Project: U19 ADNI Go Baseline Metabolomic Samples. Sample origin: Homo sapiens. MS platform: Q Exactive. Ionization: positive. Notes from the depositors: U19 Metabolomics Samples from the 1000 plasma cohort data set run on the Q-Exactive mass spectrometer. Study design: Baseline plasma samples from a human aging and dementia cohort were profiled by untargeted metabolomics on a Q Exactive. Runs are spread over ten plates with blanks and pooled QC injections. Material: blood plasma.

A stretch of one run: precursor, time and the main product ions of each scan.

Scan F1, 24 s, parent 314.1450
54.970	3
80.948	35
82.945	6
137.046	100
149.060	16
180.988	5

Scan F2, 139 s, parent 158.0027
55.935	41
72.081	8
72.938	14
78.998	19
88.969	8
90.948	15
90.977	17
97.008	60
106.992	99
107.951	12
111.969	8
113.964	56
125.002	100
125.961	9
128.951	63
131.974	21
135.945	31
146.961	22

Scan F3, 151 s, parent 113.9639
55.055	11
55.935	7
58.066	10
68.050	8
69.071	8
70.066	39
71.030	81
72.028	12
72.081	87
72.938	100
73.047	18
74.097	11
80.035	13
85.077	11
90.948	26
91.058	44
96.081	61
113.964	16

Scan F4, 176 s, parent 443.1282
62.982	8
90.977	8
104.993	18
114.131	5
118.972	100
131.979	8
159.002	8
167.114	5
178.993	43
221.003	8
267.096	86
268.100	16
276.913	6
281.112	19
309.106	14
356.206	5
411.188	5
443.129	9

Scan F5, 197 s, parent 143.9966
58.066	4
62.930	3
72.081	16
84.960	53
85.076	5
97.008	4
98.061	4
98.097	4
100.112	100
101.116	2
102.970	12
103.956	5
114.115	32
115.119	4
120.024	17
120.981	5
121.966	22
122.019	7

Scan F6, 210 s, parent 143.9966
56.966	3
58.066	3
62.930	4
72.081	15
79.018	9
84.960	49
88.024	3
97.008	3
98.097	4
100.112	100
102.971	9
103.956	7
114.115	33
115.119	3
120.024	13
120.981	4
121.966	28
122.019	6

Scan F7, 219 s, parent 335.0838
60.946	3
62.982	4
80.948	34
82.945	3
84.081	3
90.977	11
92.857	4
121.916	4
170.814	4
176.861	4
241.036	5
267.096	100
268.100	15
310.289	5

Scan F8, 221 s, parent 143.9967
58.066	4
62.930	5
72.081	19
79.018	8
84.960	47
85.076	4
88.024	5
98.060	3
98.097	4
100.112	100
101.116	3
102.970	7
103.956	6
114.115	29
115.119	3
120.024	14
121.966	27
122.019	4

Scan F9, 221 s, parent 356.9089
80.948	11
82.945	8
90.977	100
93.061	5
96.922	12
99.957	5
102.071	5
118.038	5
152.164	5
164.920	8
164.974	5
194.237	6
220.934	54
288.921	16
335.999	6

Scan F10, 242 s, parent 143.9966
55.055	3
58.066	5
62.930	6
72.081	16
79.018	4
84.960	32
85.076	3
97.008	3
98.097	5
100.112	100
101.116	3
102.970	5
103.956	11
114.115	23
120.024	9
120.981	4
121.966	41
122.019	5

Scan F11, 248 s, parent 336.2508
60.086	4
80.948	39
82.945	9
90.977	13
132.987	5
158.964	6
222.859	5
336.250	100

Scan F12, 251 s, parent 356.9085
70.042	5
80.948	8
90.977	100
91.885	5
96.922	6
110.882	4
111.018	5
123.839	5
148.883	5
186.086	4
220.934	51
276.097	5
279.693	5
282.955	5
287.714	5
288.921	28

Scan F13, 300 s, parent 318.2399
67.021	5
69.071	6
80.948	19
81.070	7
87.875	5
90.977	28
91.118	6
117.106	6
147.817	5
169.131	5
254.844	9
272.855	7
283.935	5
285.131	5
318.240	100

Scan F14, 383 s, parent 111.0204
70.066	5
72.938	5
77.999	4
87.004	100
88.005	51
89.002	18
90.948	4
96.010	13
97.010	29
98.008	13
98.962	3
107.013	2

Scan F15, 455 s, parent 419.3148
57.071	40
71.086	100
72.090	7
85.102	50
86.105	4
149.023	85
150.027	5
167.033	2
192.919	3
240.291	2
299.358	2
303.788	2
337.782	2
354.798	2
371.220	2
387.418	2

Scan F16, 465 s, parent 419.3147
57.071	18
71.086	38
85.102	24
149.023	100
150.026	9

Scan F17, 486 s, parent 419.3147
57.071	30
57.943	3
61.890	3
71.086	70
85.102	37
120.071	3
149.023	100
155.924	3
257.837	3

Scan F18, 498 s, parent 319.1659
90.977	10
106.951	2
182.894	4
184.889	96
252.876	13
319.166	100

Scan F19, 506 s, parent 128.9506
77.999	8
86.007	6
87.004	100
88.953	2
96.010	10
111.968	4
112.967	3
113.964	76

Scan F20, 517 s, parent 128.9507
77.999	9
86.007	6
87.004	100
96.010	12
97.008	3
111.968	5
113.964	78
